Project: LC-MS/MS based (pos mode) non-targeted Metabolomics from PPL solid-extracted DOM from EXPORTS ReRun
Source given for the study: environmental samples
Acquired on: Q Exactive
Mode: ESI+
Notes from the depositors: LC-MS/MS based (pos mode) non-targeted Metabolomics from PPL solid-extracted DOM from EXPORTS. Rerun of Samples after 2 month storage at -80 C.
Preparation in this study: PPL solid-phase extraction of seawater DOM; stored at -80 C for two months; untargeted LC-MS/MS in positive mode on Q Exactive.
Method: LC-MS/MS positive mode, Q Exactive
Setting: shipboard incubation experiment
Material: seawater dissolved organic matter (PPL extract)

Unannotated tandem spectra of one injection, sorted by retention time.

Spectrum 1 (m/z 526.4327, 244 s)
> 55.055[2.2]
> 74.097[1.1]
> 83.086[4.1]
> 100.112[45.5]
> 110.060[1.1]
> 111.044[2.3]
> 117.139[1.3]
> 127.087[1.9]
> 128.071[3.8]
> 139.087[4.4]
> 140.071[2.1]
> 182.154[11.4]
> 209.165[37.1]
> 210.149[35.9]
> 226.191[13.0]
> 227.175[2.7]
> 228.159[3.1]
> 308.269[1.6]
> 326.280[7.6]
> 335.244[1.7]
> 336.228[11.0]
> 417.322[1.7]
> 435.333[36.3]
> 453.343[100.0]

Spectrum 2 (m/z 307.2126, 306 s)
> 58.066[9.5]
> 83.050[4.4]
> 95.086[13.6]
> 105.070[5.4]
> 109.064[5.8]
> 119.085[8.7]
> 125.107[4.8]
> 127.099[8.8]
> 131.086[4.3]
> 133.101[6.8]
> 145.101[5.0]
> 147.117[4.4]
> 153.103[4.9]
> 154.110[12.4]
> 159.081[6.2]
> 159.116[8.5]
> 161.096[5.6]
> 171.116[5.3]
> 173.096[8.2]
> 173.132[7.2]
> 187.112[7.3]
> 199.112[4.5]
> 201.091[7.1]
> 201.128[6.5]
> 205.122[4.7]
> 215.107[7.4]
> 215.142[6.7]
> 217.833[10.1]
> 229.123[5.4]
> 233.154[5.1]
> 243.138[10.0]
> 247.132[4.4]
> 261.112[5.9]
> 261.148[8.5]
> 289.143[7.2]
> 307.212[100.0]

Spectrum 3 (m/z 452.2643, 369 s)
> 57.071[11.4]
> 74.097[100.0]
> 99.044[3.0]
> 217.977[11.3]
> 269.730[1.6]
> 303.348[2.3]
> 365.003[1.5]

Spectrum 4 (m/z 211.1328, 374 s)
> 69.034[2.7]
> 69.070[5.9]
> 71.050[15.4]
> 81.070[4.8]
> 93.070[3.5]
> 95.085[7.3]
> 97.065[4.7]
> 105.070[4.3]
> 107.085[7.0]
> 109.065[5.3]
> 111.044[19.9]
> 111.080[4.0]
> 113.059[5.5]
> 119.085[4.0]
> 121.101[4.0]
> 123.081[100.0]
> 123.117[5.5]
> 125.060[2.7]
> 125.096[17.2]
> 127.075[5.0]
> 133.101[2.6]
> 141.090[4.7]
> 147.116[5.8]
> 151.112[24.4]
> 153.091[82.2]
> 155.085[5.0]
> 163.059[2.7]
> 165.127[12.5]
> 169.101[8.1]
> 169.122[4.4]
> 183.115[7.4]
> 193.121[9.6]
> 196.124[4.5]
> 211.132[80.4]

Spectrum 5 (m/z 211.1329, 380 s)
> 67.055[5.3]
> 69.070[6.1]
> 71.050[17.2]
> 81.070[11.2]
> 83.086[5.4]
> 93.071[4.0]
> 95.086[12.3]
> 107.086[8.8]
> 109.064[5.0]
> 109.102[6.9]
> 111.044[25.6]
> 113.060[7.0]
> 121.101[4.2]
> 123.081[95.5]
> 123.117[6.0]
> 124.110[4.1]
> 125.096[15.2]
> 127.076[8.3]
> 139.075[5.1]
> 141.090[7.2]
> 147.116[6.5]
> 151.112[23.5]
> 153.091[100.0]
> 155.086[8.4]
> 165.128[10.6]
> 167.085[4.3]
> 169.101[9.1]
> 183.080[5.1]
> 183.116[7.7]
> 193.104[4.4]
> 193.122[10.8]
> 193.159[6.3]
> 196.125[6.6]
> 211.131[87.1]

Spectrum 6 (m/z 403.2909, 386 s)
> 57.070[3.6]
> 74.097[100.0]
> 107.086[3.4]
> 135.069[3.5]
> 135.081[4.1]
> 157.100[3.4]
> 183.162[6.3]
> 185.096[3.9]
> 187.111[4.1]
> 195.116[4.2]
> 199.111[3.1]
> 199.147[3.0]
> 205.151[2.7]
> 213.090[3.8]
> 213.127[3.3]
> 223.148[4.2]
> 234.993[3.0]
> 237.126[4.4]
> 241.121[4.7]
> 249.105[3.3]
> 263.977[3.4]
> 269.153[5.1]
> 278.803[3.3]
> 297.185[4.1]
> 303.329[3.4]
> 339.158[3.9]
> 357.166[3.6]
> 385.163[4.5]

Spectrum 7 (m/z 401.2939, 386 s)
> 57.071[6.0]
> 67.963[2.7]
> 74.097[100.0]
> 75.100[3.2]
> 81.070[3.1]
> 107.087[3.8]
> 161.096[4.0]
> 171.116[4.0]
> 183.162[12.3]
> 201.091[3.5]
> 209.132[3.5]
> 225.129[3.5]
> 239.107[3.1]
> 281.154[4.3]
> 303.342[3.4]
> 309.149[4.6]

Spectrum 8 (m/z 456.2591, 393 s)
> 57.071[10.0]
> 74.097[100.0]
> 219.209[10.1]
> 225.953[2.2]
> 317.910[2.1]
> 323.273[2.2]
> 384.853[2.1]

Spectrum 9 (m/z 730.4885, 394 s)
> 74.097[100.0]
> 147.186[12.5]
> 183.162[69.7]
> 185.159[13.6]
> 219.011[15.8]
> 219.036[8.5]
> 292.228[5.2]
> 298.803[5.2]
> 303.317[6.3]
> 419.685[5.7]

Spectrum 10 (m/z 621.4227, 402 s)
> 57.071[4.4]
> 70.003[4.1]
> 70.008[3.5]
> 74.097[100.0]
> 77.907[3.7]
> 147.185[6.3]
> 158.076[4.2]
> 183.163[39.6]
> 185.159[9.3]
> 211.177[3.7]
> 288.290[4.6]
> 303.330[8.0]
> 355.916[3.9]

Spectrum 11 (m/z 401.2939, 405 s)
> 57.071[2.9]
> 62.929[2.9]
> 74.097[100.0]
> 93.070[3.3]
> 147.093[3.2]
> 147.183[2.7]
> 157.101[3.7]
> 171.116[3.0]
> 178.084[3.1]
> 183.162[13.4]
> 195.117[3.8]
> 254.848[3.1]

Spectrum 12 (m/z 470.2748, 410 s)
> 57.071[11.1]
> 74.097[100.0]
> 90.034[3.6]
> 94.042[4.8]
> 150.029[4.5]
> 161.132[2.2]
> 189.808[2.8]
> 216.938[10.1]
> 220.944[6.8]
> 230.113[2.3]
> 230.942[38.1]
> 254.965[2.0]

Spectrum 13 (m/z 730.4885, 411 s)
> 74.097[100.0]
> 147.186[13.1]
> 183.163[76.6]
> 185.158[16.6]
> 219.167[24.0]
> 261.251[5.9]
> 268.927[5.4]
> 303.342[8.0]

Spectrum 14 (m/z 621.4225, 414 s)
> 57.070[3.8]
> 66.933[2.9]
> 66.938[3.4]
> 71.975[3.7]
> 74.097[100.0]
> 129.087[3.2]
> 147.185[4.8]
> 177.154[3.6]
> 183.162[35.1]
> 185.159[9.5]
> 218.817[17.6]
> 303.333[3.9]

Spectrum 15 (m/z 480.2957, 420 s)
> 57.071[10.1]
> 74.097[100.0]
> 105.963[1.9]
> 112.887[2.2]
> 217.038[5.4]
> 217.064[16.6]
> 303.327[3.9]
> 320.305[2.0]
> 342.946[2.2]

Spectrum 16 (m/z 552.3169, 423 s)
> 57.071[13.4]
> 74.097[100.0]
> 81.070[2.9]
> 87.013[3.3]
> 105.984[2.9]
> 160.918[2.9]
> 218.093[17.0]
> 288.335[2.7]
> 303.344[3.2]
> 309.074[2.7]
> 542.641[2.9]

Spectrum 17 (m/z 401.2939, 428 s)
> 57.070[4.1]
> 74.097[100.0]
> 105.070[3.9]
> 131.088[2.6]
> 171.117[3.4]
> 183.162[10.8]
> 200.168[2.7]
> 218.105[14.2]
> 225.128[2.7]
> 281.155[3.8]
> 303.318[3.0]
> 327.189[3.0]
> 337.179[3.9]

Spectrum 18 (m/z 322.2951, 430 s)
> 50.037[2.6]
> 57.071[12.0]
> 74.097[100.0]
> 125.849[3.2]
> 174.071[2.9]
> 217.862[22.9]
> 299.061[5.7]

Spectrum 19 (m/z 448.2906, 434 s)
> 50.006[2.0]
> 57.070[10.3]
> 74.097[100.0]
> 99.542[2.1]
> 145.614[2.1]
> 219.377[11.5]

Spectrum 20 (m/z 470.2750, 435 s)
> 57.071[10.4]
> 74.097[100.0]
> 116.149[2.5]
> 117.942[2.2]
> 128.940[2.6]
> 217.964[5.7]
> 217.989[13.2]
> 230.941[6.9]
> 303.330[3.9]
> 364.935[2.6]

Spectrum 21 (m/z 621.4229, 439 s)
> 57.071[4.7]
> 74.097[100.0]
> 75.100[4.1]
> 80.975[3.5]
> 147.186[5.2]
> 183.162[37.5]
> 185.159[11.5]
> 346.397[4.0]

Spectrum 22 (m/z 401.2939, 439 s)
> 74.097[100.0]
> 75.100[3.4]
> 95.086[3.0]
> 100.123[2.9]
> 133.102[2.6]
> 157.101[3.6]
> 183.162[10.1]
> 197.130[3.1]
> 218.026[20.7]
> 303.339[3.8]

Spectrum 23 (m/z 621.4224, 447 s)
> 74.097[100.0]
> 147.185[7.5]
> 183.162[53.8]
> 185.159[12.9]
> 217.998[15.8]
> 218.023[6.8]
> 303.341[5.5]
> 341.308[3.6]
> 506.280[3.4]

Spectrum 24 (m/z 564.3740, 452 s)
> 57.071[10.4]
> 74.039[1.6]
> 74.097[100.0]
> 218.025[12.1]
> 303.304[2.4]
> 303.339[2.1]
> 321.093[1.9]
> 471.785[2.2]
> 564.376[7.9]

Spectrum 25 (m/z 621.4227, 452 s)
> 74.097[100.0]
> 147.186[9.8]
> 183.162[44.3]
> 185.159[11.9]
> 189.126[3.9]
> 581.716[3.6]

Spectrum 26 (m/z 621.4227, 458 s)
> 74.097[100.0]
> 147.186[7.1]
> 183.162[41.7]
> 185.159[11.6]
> 217.921[18.2]
> 217.947[5.9]
> 261.233[3.5]
> 303.338[5.5]
> 407.362[3.5]
> 478.127[3.2]

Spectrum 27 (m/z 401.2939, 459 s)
> 57.070[4.1]
> 74.097[100.0]
> 83.049[2.5]
> 83.882[2.4]
> 147.186[3.1]
> 183.162[15.1]
> 189.090[3.3]
> 209.133[2.7]
> 218.235[11.5]
> 218.261[5.2]
> 237.035[2.8]
> 324.286[2.3]

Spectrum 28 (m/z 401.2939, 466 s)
> 57.070[4.2]
> 74.097[100.0]
> 131.085[3.3]
> 147.186[4.6]
> 183.162[12.9]
> 218.011[14.4]
> 218.037[4.7]
> 303.326[4.8]

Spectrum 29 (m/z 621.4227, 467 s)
> 60.028[3.6]
> 62.938[5.2]
> 65.953[4.1]
> 74.097[100.0]
> 94.994[3.7]
> 99.974[4.3]
> 115.996[4.2]
> 118.128[3.9]
> 147.186[8.4]
> 183.162[42.5]
> 185.159[9.2]
> 191.213[4.0]
> 218.269[10.3]
> 303.332[6.7]
> 353.145[4.0]
> 535.041[4.6]

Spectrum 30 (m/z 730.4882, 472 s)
> 74.097[100.0]
> 88.880[3.2]
> 147.186[11.4]
> 183.162[86.1]
> 185.160[21.1]
> 217.046[31.1]
> 292.225[6.4]
> 303.329[8.2]
> 726.702[3.5]
